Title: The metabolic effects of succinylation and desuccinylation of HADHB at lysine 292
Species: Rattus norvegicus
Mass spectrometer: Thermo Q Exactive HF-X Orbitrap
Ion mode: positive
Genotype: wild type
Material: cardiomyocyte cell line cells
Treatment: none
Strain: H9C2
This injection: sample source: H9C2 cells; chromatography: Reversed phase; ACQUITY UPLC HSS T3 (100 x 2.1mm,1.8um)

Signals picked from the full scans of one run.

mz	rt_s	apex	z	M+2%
506.2145	217	1.0e6	-	-
292.1204	217	9.7e5	-	-
102.0382	217	8.4e5	-	-
206.1469	217	8.2e5	-	-
255.1206	218	2.0e6	-	-
654.5987	218	1.5e6	-	-
238.1070	218	1.2e6	-	-
251.0002	218	8.4e5	-	-
136.9403	218	8.2e5	-	-
251.0470	218	7.7e5	-	-
417.2499	218	7.6e5	-	-
125.0600	218	7.8e5	-	-
481.1752	219	3.4e6	1	-
186.1361	219	2.1e6	-	-
277.1577	219	2.1e6	-	-
319.1327	219	1.7e6	-	-
710.3622	219	1.2e6	-	-
111.5191	219	1.2e6	-	-
436.1741	220	8.1e6	1	-
93.1408	220	1.1e6	-	-
358.2705	221	2.4e6	-	-
374.1702	221	1.5e6	-	-
163.0863	221	1.4e6	-	-
83.0666	221	1.0e6	-	-
152.9948	221	1.0e6	-	-
134.0601	221	8.0e5	-	-
490.5286	221	1.3e6	2	-
209.1160	221	1.2e6	-	-
137.0597	221	1.2e6	-	-
680.7815	221	1.0e6	-	-
127.1233	221	8.4e5	-	-
644.4877	222	1.0e6	-	-
562.2986	222	8.9e5	-	-
206.0404	222	8.6e5	-	-
106.0502	222	8.5e5	-	-
214.9875	222	8.2e5	-	-
172.1333	223	5.5e6	-	-
490.7803	223	1.6e6	-	-
344.1600	223	1.5e6	-	-
85.0290	223	1.0e6	-	-
552.2785	224	2.4e6	1	-
153.0547	224	2.3e6	-	-
257.1312	224	2.0e6	-	-
345.1186	224	1.3e6	-	-
182.1906	224	8.5e5	-	-
709.7935	224	9.9e5	-	-
218.9844	224	8.5e5	-	-
478.1847	225	2.5e6	1	-
182.0812	225	7.5e5	-	-
106.0655	225	7.4e5	-	-
271.1155	226	1.3e6	-	-
255.1580	226	7.5e5	-	-
203.1391	227	7.1e6	1	-
440.1468	227	5.9e6	1	-
138.0549	227	7.5e5	-	-
515.1720	227	4.9e6	1	-
636.8553	227	3.2e6	-	-
187.0454	227	2.0e6	-	-
748.3768	227	9.0e5	-	-
527.2871	227	8.7e5	-	-
419.3159	227	8.4e5	-	-
636.6045	228	3.6e6	2	-
526.8586	228	1.3e6	-	-
774.3525	228	1.3e6	-	-
650.8576	228	1.0e6	-	-
590.3139	228	7.7e5	-	-
737.0789	229	7.8e6	3	-
259.2022	229	7.6e6	1	-
636.3561	229	2.4e6	-	-
276.1277	229	1.9e6	-	-
456.1796	229	1.1e6	-	-
176.0706	229	8.6e5	-	-
614.8324	229	8.1e5	-	-
377.1446	230	2.4e6	-	-
369.1870	230	1.1e6	-	-
396.4248	230	8.4e5	-	-
612.1815	230	8.0e5	-	-
109.0653	230	3.7e6	-	-
169.0856	230	2.9e6	-	-
234.9568	230	1.2e6	-	-
111.0441	230	1.1e6	-	-
206.0813	230	9.7e5	-	-
144.0806	230	9.6e5	-	-
207.0999	230	9.6e5	-	-
554.2987	231	2.9e6	-	-
458.1949	231	1.2e6	-	-
96.0449	231	8.5e5	-	-
290.1427	232	4.0e6	-	-
205.0848	232	1.9e6	-	-
554.0470	232	1.9e6	2	-
216.1598	232	1.1e6	-	-
396.2215	232	7.8e5	-	-
339.0999	233	3.9e6	-	-
165.0912	233	3.4e6	-	-
183.1019	233	3.0e6	-	-
468.0919	233	2.0e6	-	-
221.1152	233	1.6e6	-	-
200.1284	233	1.0e6	-	-
104.0306	233	9.3e5	-	-
614.6688	233	7.8e5	-	-
108.0449	233	1.0e6	-	-
410.1373	234	5.2e6	1	-
193.0838	234	1.8e6	-	-
115.0948	234	9.1e5	-	-
428.0362	234	7.5e5	-	-
111.0805	235	9.7e6	1	-
153.0912	235	4.7e6	-	-
188.1280	235	3.5e6	-	-
125.0960	235	3.1e6	-	-
208.1696	235	1.6e6	-	-
611.1827	235	1.2e6	-	-
326.1054	235	1.1e6	-	-
263.1209	236	5.1e6	1	-
251.1860	236	2.4e6	-	-
177.1020	236	2.0e6	-	-
377.0460	236	1.6e6	-	-
271.1519	236	9.3e5	-	-
88.7672	236	9.2e5	-	-
273.1675	236	2.7e6	-	-
112.8960	236	1.3e6	-	-
128.1072	236	1.2e6	-	-
560.2289	236	1.2e6	-	-
77.5309	236	1.0e6	-	-
100.0398	236	9.5e5	-	-
201.0888	236	8.6e5	-	-
292.1005	236	8.4e5	-	-
76.0649	236	7.7e5	-	-
80.0500	237	9.6e6	1	-
174.0586	237	9.5e6	1	-
128.0530	237	7.7e6	-	-
77.2800	237	7.2e6	-	-
352.1335	237	6.2e6	-	-
77.2830	237	4.5e6	-	-
171.1016	237	3.6e6	-	-
617.2469	237	3.4e6	-	-
347.0819	237	1.9e6	-	-
532.1426	237	1.3e6	-	-
267.5353	237	1.2e6	-	-
246.5230	237	1.0e6	-	-
163.1411	237	8.7e5	-	-
251.0472	237	7.9e5	-	-
396.1480	238	1.4e6	-	-
537.1657	238	1.1e6	-	-
113.0298	238	9.3e5	-	-
85.0652	238	8.0e5	-	-
213.1484	238	8.0e5	-	-
131.0856	239	3.6e6	-	-
434.1957	239	3.6e6	1	-
281.0953	239	3.3e6	-	-
172.0424	239	2.2e6	-	-
621.5723	239	2.2e6	-	-
247.0412	239	1.1e6	-	-
266.5348	239	1.1e6	-	-
360.2022	239	9.2e5	-	-
346.1869	239	2.3e6	-	-
262.0751	239	1.1e6	-	-
417.2499	239	9.9e5	-	-
454.1624	240	1.2e6	-	-
246.0210	241	3.3e6	-	-
299.1491	241	2.6e6	-	-
392.2553	241	1.9e6	-	-
88.7640	241	1.4e6	-	-
258.5494	241	1.2e6	-	-
202.1437	241	1.0e6	-	-
266.1598	241	9.1e5	-	-
446.1957	241	8.0e5	-	-
315.1089	242	9.1e6	1	-
271.1155	242	1.6e6	-	-
182.0812	242	7.5e5	-	-
217.1063	242	5.6e6	-	-
239.0895	242	4.4e6	-	-
211.1333	242	4.3e6	-	-
251.1261	242	3.5e6	-	-
135.0806	242	2.4e6	-	-
234.1339	242	1.6e6	-	-
236.0772	242	1.5e6	-	-
229.1428	242	1.5e6	-	-
321.1308	242	1.1e6	-	-
114.0737	242	9.9e5	-	-
628.3823	242	9.2e5	-	-
129.0551	242	8.6e5	-	-
180.0445	242	7.5e5	-	-
234.1490	243	3.0e6	-	-
293.1857	243	2.6e6	-	-
246.1704	243	2.2e6	-	-
604.2168	243	1.5e6	-	-
149.0962	243	1.3e6	-	-
155.0705	243	8.4e5	-	-
126.0332	243	8.2e5	-	-
317.1892	244	1.8e6	-	-
270.1496	244	1.1e6	-	-
510.1559	244	8.8e5	-	-
777.8928	245	1.2e6	-	-
111.5191	245	1.1e6	-	-
882.8844	245	1.1e6	-	-
218.2111	246	1.1e7	1	-
302.9876	246	8.1e6	1	11
234.9990	246	4.4e6	-	-
287.1132	246	3.0e6	-	-
242.1544	246	1.8e6	-	-
177.0119	246	1.6e6	-	-
201.0068	246	1.4e6	-	-
244.1901	246	1.3e6	-	-
468.1456	246	1.2e6	-	-
324.9682	246	8.0e5	-	-
153.9933	246	7.8e5	-	-
117.0744	246	7.4e5	-	-
621.3232	247	1.8e6	2	-
208.9921	247	1.3e6	-	-
256.1342	247	1.2e6	-	-
267.1578	247	1.1e6	-	-
215.1264	247	8.2e5	-	-
209.1534	247	7.6e5	-	-
193.9736	247	7.6e5	-	-
265.0698	248	1.9e6	-	-
242.0578	248	1.8e6	-	-
340.1578	248	1.6e6	-	-
202.5609	248	1.3e6	-	-
672.4122	248	1.1e6	-	-
151.0615	248	7.5e5	-	-
548.5437	248	9.3e6	-	-
548.2955	248	7.7e6	2	-
149.0451	248	6.1e6	-	-
167.0554	248	3.7e6	-	-
549.0481	248	3.0e6	-	-
192.0509	248	2.4e6	-	-
191.0551	248	2.0e6	-	-
307.0796	248	1.8e6	-	-
174.1856	248	1.7e6	-	-
337.1216	248	1.6e6	-	-
251.0002	248	7.7e5	-	-
197.1178	249	6.5e6	-	-
251.1027	249	2.3e6	-	-
179.1070	249	1.8e6	-	-
80.9484	249	1.0e6	-	-
96.9224	249	1.0e6	-	-
282.1521	250	4.8e6	1	-
300.1625	250	3.5e6	-	-
730.7188	250	1.4e6	3	-
650.9035	250	1.4e6	-	-
271.1519	250	1.1e6	-	-
588.0647	250	1.1e6	-	-
313.1617	251	5.0e6	-	-
410.1415	251	2.4e6	-	-
172.0396	251	1.8e6	-	-
140.0684	251	1.7e6	-	-
178.1027	251	1.2e6	-	-
682.8743	251	1.0e6	-	-
562.8008	251	2.8e6	2	-
264.0470	251	2.3e6	-	-
146.0603	251	2.1e6	-	-
248.0760	251	1.9e6	-	-
266.0480	251	1.7e6	-	-
110.0651	251	1.7e6	-	-
274.1646	251	1.5e6	-	-
270.1485	251	1.3e6	-	-
128.0756	251	9.9e5	-	-
667.8496	251	9.6e5	-	-
668.3594	251	9.4e5	-	-
83.0665	251	8.8e5	-	-
488.1529	252	4.3e6	1	-
714.5576	252	2.1e6	-	-
353.0468	252	1.7e6	-	-
173.0706	252	1.7e6	-	-
166.0321	252	1.5e6	-	-
279.1219	252	1.3e6	-	-
262.2369	252	1.2e6	-	-
710.2199	252	9.6e5	-	-
352.2113	253	4.5e6	1	-
435.6025	253	9.7e5	3	-
334.2025	253	8.2e5	-	-
180.1591	254	8.8e6	1	-
562.5501	254	2.3e6	2	-
323.1067	254	1.9e6	-	-
201.0889	254	1.6e6	-	-
714.7215	254	1.5e6	-	-
363.2276	254	1.5e6	-	-
355.1313	254	1.2e6	-	-
714.8035	254	9.3e5	-	-
107.0708	254	6.0e6	-	-
89.0601	254	2.8e6	-	-
186.1180	254	2.8e6	-	-
192.1022	254	2.8e6	-	-
216.1956	254	1.4e6	-	-
339.1365	254	8.8e5	-	-
83.0861	254	8.3e5	-	-
357.0641	254	8.2e5	-	-
127.1233	254	7.7e5	-	-
234.2066	255	3.3e6	-	-
177.1118	255	1.9e6	-	-
659.8986	255	1.8e6	-	-
714.8958	255	1.5e6	-	-
544.2314	255	1.3e6	-	-
239.1638	255	8.3e5	-	-
198.0037	255	7.7e5	-	-
278.9887	256	2.0e6	-	-
659.6720	256	1.9e6	-	-
329.1554	256	1.4e6	-	-
547.7786	256	1.4e6	-	-
731.0475	256	1.1e6	-	-
358.2703	256	9.7e5	-	-
234.9569	256	7.7e5	-	-
238.0904	257	1.1e7	-	-
304.1573	257	6.5e6	1	-
682.7881	257	1.4e6	-	-
157.1222	257	7.5e5	-	-
651.0536	257	1.0e6	-	-
170.1174	257	1.0e6	-	-
307.1114	258	2.1e6	-	-
119.0493	258	1.8e6	-	-
183.1381	258	1.3e6	-	-
225.0424	259	2.8e6	1	-
621.5707	259	1.4e6	-	-
557.9867	260	2.2e6	3	-
223.1316	260	1.0e6	-	-
218.9846	260	7.6e5	-	-
150.0911	260	2.8e6	-	-
163.1122	260	1.8e6	-	-
714.6399	260	1.6e6	-	-
257.1360	260	1.1e6	-	-
246.1704	260	9.7e5	-	-
244.1545	260	8.6e5	-	-
882.4340	260	7.7e5	-	-
305.2222	261	2.5e6	-	-
253.1420	261	1.2e6	-	-
99.5125	261	8.7e5	-	-
933.3447	262	2.0e6	-	-
209.0380	262	1.7e6	-	-
325.1215	262	1.2e6	-	-
659.9808	262	1.1e6	-	-
448.2111	263	3.9e6	1	-
305.0963	263	3.5e6	-	-
216.1597	263	3.0e6	-	-
170.1541	263	9.9e5	-	-
198.1483	263	2.1e6	-	-
267.1204	263	1.5e6	-	-
524.1748	263	1.3e6	-	-
202.0531	263	7.9e5	-	-
284.0568	264	9.6e6	1	-
218.1210	264	4.6e6	-	-
304.1345	264	1.4e6	-	-
170.0814	264	1.3e6	-	-
235.1310	264	1.1e6	-	-
83.0667	264	1.0e6	-	-
147.0308	264	9.3e5	-	-
124.0757	265	8.6e5	-	-
111.5413	265	7.9e5	-	-
340.1580	266	4.1e6	-	-
651.2053	266	8.7e5	-	-
353.1888	266	1.2e6	-	-
345.2212	266	1.0e6	-	-
650.9747	267	1.8e6	-	-
583.3023	267	1.8e6	2	-
273.0908	267	1.1e6	-	-
207.0999	267	8.2e5	-	-
183.0783	268	6.4e6	-	-
198.0047	268	3.9e6	-	-
659.7442	268	1.6e6	-	-
604.2198	268	1.5e6	-	-
793.5428	269	3.4e6	-	-
209.1534	269	8.6e5	-	-
419.3162	269	8.0e5	-	-
163.0750	270	1.6e6	-	-
596.3109	270	1.0e6	-	-
210.0214	270	9.2e5	-	-
526.2238	271	4.2e6	1	-
298.1465	271	1.2e6	-	-
316.2847	271	1.1e6	-	-
305.0961	272	4.8e6	-	-
687.5913	272	1.2e6	-	-
260.1434	272	1.0e6	-	-
173.1329	272	1.0e7	1	-
190.1594	272	9.3e6	1	-
131.0856	272	3.3e6	-	-
239.1253	272	2.7e6	-	-
99.0807	272	2.6e6	-	-
105.0702	272	2.4e6	-	-
187.0646	272	1.7e6	-	-
621.3153	272	1.7e6	-	-
130.1226	272	1.2e6	-	-
596.1852	272	1.2e6	-	-
556.1443	272	1.1e6	-	-
760.5788	272	8.8e5	-	-
351.1422	272	8.5e5	-	-
144.1381	273	5.8e6	-	-
291.2362	273	2.5e6	-	-
117.0704	273	2.2e6	-	-
83.0549	273	1.1e6	-	-
307.1114	274	4.9e6	1	-
157.0249	274	4.6e6	-	-
165.0115	274	1.9e6	-	-
149.0364	274	1.5e6	-	-
89.0795	274	8.1e5	-	-
171.1496	275	3.7e6	-	-
881.5502	275	1.4e6	-	-
225.0423	275	1.4e6	-	-
221.1152	275	1.3e6	-	-
104.0306	275	9.6e5	-	-
182.0318	275	9.6e5	-	-
172.1697	275	1.5e6	-	-
